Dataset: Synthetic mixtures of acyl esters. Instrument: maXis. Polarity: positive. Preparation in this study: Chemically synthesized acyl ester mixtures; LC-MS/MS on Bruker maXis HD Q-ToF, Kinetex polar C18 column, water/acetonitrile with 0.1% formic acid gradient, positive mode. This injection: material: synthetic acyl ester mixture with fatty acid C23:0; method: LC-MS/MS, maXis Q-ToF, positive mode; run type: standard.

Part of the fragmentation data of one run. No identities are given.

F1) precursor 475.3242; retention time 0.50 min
249.1554 12
250.1573 2
475.3253 100

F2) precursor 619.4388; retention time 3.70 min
269.9373 6
274.9377 4
289.9408 4
290.9253 4
292.9231 6
331.9531 13
332.9404 4
333.9478 4
349.9593 4
350.9455 3
351.9582 9
352.9442 3
353.9543 4
393.9694 18
396.9984 3
413.9758 16
415.9704 15
416.9576 3
455.9876 17
457.9865 7
475.9922 23
477.9894 25
540.0066 100
541.0119 8
558.0179 26
559.0201 5
619.4414 63

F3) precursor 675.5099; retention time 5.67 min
223.0942 5
299.1917 13
385.3058 100
386.3091 23
639.5325 62
640.5297 14
673.3798 6

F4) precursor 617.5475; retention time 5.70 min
197.0737 6
245.2254 11
263.2366 15
289.9441 8
290.9299 5
331.9528 9
333.9529 7
353.9537 5
393.9688 19
413.9706 10
415.9654 13
455.9830 9
475.9926 23
477.9903 12
540.0065 48
558.0137 23
615.4504 9
617.5502 100

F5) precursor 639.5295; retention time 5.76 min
163.0733 3
237.1125 3
239.0842 3
299.1969 9
307.1589 3
385.3041 100
386.3090 23
639.5294 20

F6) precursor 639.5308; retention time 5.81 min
299.1982 7
302.2396 5
307.1507 4
323.1475 3
385.3045 100
386.3096 26
387.3037 4
637.4117 4
639.5344 19

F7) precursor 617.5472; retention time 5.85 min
163.1451 4
184.1662 5
198.1855 7
237.1128 5
245.2268 7
263.2361 13
264.2333 5
280.2626 10
287.9487 5
289.9440 4
331.9569 5
393.9720 8
413.9746 7
415.9705 11
455.9818 8
477.9882 14
540.0063 43
558.0227 12
615.4951 4
617.5491 100

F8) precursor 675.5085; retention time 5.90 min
179.1066 5
299.1991 10
385.3037 100
386.3045 17
639.5259 54
640.5329 22
673.5029 8

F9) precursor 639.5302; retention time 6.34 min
283.1163 3
299.1940 11
302.2440 5
309.1318 4
371.2875 4
385.3049 100
386.3074 25
387.3151 3
526.1567 3
637.4511 3
639.5258 19

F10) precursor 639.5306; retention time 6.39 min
192.0709 4
195.0961 4
209.0764 6
299.1962 15
302.2440 6
311.1415 3
323.1442 4
385.3053 100
386.3100 34
387.3046 4
639.5299 34

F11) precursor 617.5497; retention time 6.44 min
223.0921 6
245.2244 10
263.2343 6
280.2622 5
295.1391 5
393.9680 15
413.9781 6
415.9734 7
455.9833 10
475.9881 11
477.9937 17
540.0053 71
558.0219 29
615.3286 5
615.4849 7
615.5402 7
617.5539 100

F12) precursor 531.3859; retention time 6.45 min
253.0980 5
529.3653 6
531.3869 100

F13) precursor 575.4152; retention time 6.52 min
179.0626 5
193.0852 8
195.1017 7
573.4044 7
573.4761 12
575.4142 100

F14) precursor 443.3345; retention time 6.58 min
181.0816 6
237.1055 4
359.0304 5
443.3357 100

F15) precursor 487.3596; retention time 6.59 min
209.0770 5
237.1139 4
487.3601 100

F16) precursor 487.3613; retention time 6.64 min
485.3827 4
487.3607 100

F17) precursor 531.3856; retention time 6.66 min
163.1145 4
193.0843 4
529.4036 3
529.4589 14
531.3865 100

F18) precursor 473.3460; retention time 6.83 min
207.0989 5
471.2884 5
471.3248 7
473.3441 100

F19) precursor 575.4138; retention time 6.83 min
277.1366 4
573.3857 7
573.4423 4
575.4124 100

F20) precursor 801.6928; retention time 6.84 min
221.1175 7
384.3312 6
455.1799 6
489.3904 10
801.6968 100

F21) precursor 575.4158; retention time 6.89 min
193.0822 5
445.2505 5
573.4130 11
575.4126 100

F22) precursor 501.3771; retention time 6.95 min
179.0732 6
197.0815 6
209.0793 6
501.3727 100

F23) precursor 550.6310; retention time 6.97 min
237.1078 8
251.1249 6
547.3010 5
547.3927 8
550.6305 100

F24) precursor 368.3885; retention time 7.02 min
179.0672 5
368.3880 100

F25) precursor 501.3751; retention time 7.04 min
209.0777 8
501.3763 100

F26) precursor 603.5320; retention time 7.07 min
177.1140 3
266.2449 3
329.1592 4
600.5429 5
601.4694 3
601.5123 3
601.5504 4
603.5325 100

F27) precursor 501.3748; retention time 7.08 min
209.0753 5
501.3771 100

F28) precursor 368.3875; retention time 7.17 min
237.1115 7
284.2964 8
295.1447 4
366.3703 6
368.3894 100

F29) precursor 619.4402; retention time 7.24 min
282.2770 7
288.9270 4
311.9480 4
331.9569 5
393.9690 12
413.9745 8
415.9780 12
455.9929 8
475.9958 16
477.9870 20
478.9727 4
540.0062 65
558.0136 22
559.0186 5
616.5605 5
617.3414 5
617.4235 9
617.5481 14
619.4379 100

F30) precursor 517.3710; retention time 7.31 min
515.2894 4
515.3967 6
517.3688 100

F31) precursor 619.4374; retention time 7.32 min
153.1247 5
247.2380 9
263.2481 6
265.2490 17
282.2778 5
329.1583 7
341.3447 8
351.9561 7
359.3497 6
393.9728 10
413.9736 7
415.9688 7
435.9781 5
455.9769 8
475.9893 20
477.9903 27
540.0048 80
541.0063 10
558.0141 22
616.5610 9
617.4559 7
617.5471 26
619.4389 100

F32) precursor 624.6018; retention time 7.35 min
149.1311 9
151.1457 3
153.1268 6
163.1481 5
167.1405 4
177.1631 4
181.1574 2
191.1796 3
195.1753 5
247.2406 12
248.2437 2
265.2514 26
266.2515 3
282.2782 3
283.2640 2
323.3308 6
341.3417 16
342.3411 4
455.9867 3
475.9936 4
477.9876 4
540.0055 14
541.0119 3
558.0141 5
587.5708 3
588.5856 3
622.0280 100
623.0342 20

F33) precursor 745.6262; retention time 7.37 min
237.1104 6
411.2146 5
603.5282 22
604.5330 8
743.5786 6
745.6325 100

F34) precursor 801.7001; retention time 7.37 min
197.0775 6
251.1266 6
253.1104 5
489.3882 19
799.6023 7
801.6932 100

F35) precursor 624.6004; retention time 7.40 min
149.1307 13
153.1256 12
157.1210 3
163.1465 11
165.1632 4
167.1412 7
177.1623 8
181.1566 7
191.1767 4
195.1729 5
227.1996 3
247.2410 28
248.2440 7
265.2511 66
266.2550 16
283.2629 6
305.3200 4
323.3316 8
341.3411 41
342.3422 9
359.3505 8
477.9893 5
540.0054 15
558.0211 4
587.5732 8
588.5795 4
622.0298 100
623.0313 27

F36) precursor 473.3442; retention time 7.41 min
471.3201 6
473.3448 100

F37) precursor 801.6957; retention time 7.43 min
177.0946 5
489.3897 8
490.3932 12
799.5764 6
799.6562 5
801.6927 100

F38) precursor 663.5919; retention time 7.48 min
324.3175 3
327.2290 12
385.3036 9
495.2661 4
661.4636 3
663.5895 100

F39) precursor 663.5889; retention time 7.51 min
181.0867 3
327.2236 14
385.3035 9
439.2069 2
495.2644 2
551.3275 3
661.3419 3
661.4304 4
663.5881 100

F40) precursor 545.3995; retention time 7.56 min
169.0847 5
197.0772 6
279.1539 5
543.3810 5
543.4445 6
545.4019 100

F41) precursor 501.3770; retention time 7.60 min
181.0798 5
197.0720 4
237.1086 5
499.3590 4
501.3781 100

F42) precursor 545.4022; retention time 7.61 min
193.0802 6
545.4017 100

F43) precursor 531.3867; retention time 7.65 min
289.1426 2
311.1411 2
529.3611 2
529.4596 3
531.3879 100

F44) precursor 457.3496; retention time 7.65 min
197.0788 4
457.3493 100

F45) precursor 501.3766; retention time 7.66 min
181.0810 4
501.3762 100

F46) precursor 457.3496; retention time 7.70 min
193.0845 4
455.3265 4
457.3493 100

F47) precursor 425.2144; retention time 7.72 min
181.0817 63
209.0771 83
223.0950 64
251.1246 71
279.1172 73
355.3806 100
423.1962 63

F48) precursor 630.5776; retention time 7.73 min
253.1117 4
255.1225 5
311.1507 4
630.5823 100

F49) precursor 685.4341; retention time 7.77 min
685.4350 100
685.5746 1

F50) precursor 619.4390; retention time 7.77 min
475.9913 5
477.9892 7
540.0056 19
558.0159 13
617.4156 7
617.4797 5
619.4392 100

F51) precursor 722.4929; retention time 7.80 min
193.0851 4
239.0908 5
341.1580 4
439.2011 16
495.2684 44
496.2704 21
551.3290 59
552.3295 16
607.3946 35
608.3975 13
609.4024 5
663.4575 31
664.4514 8
665.4656 5
685.3578 5
685.4352 100
686.4365 19
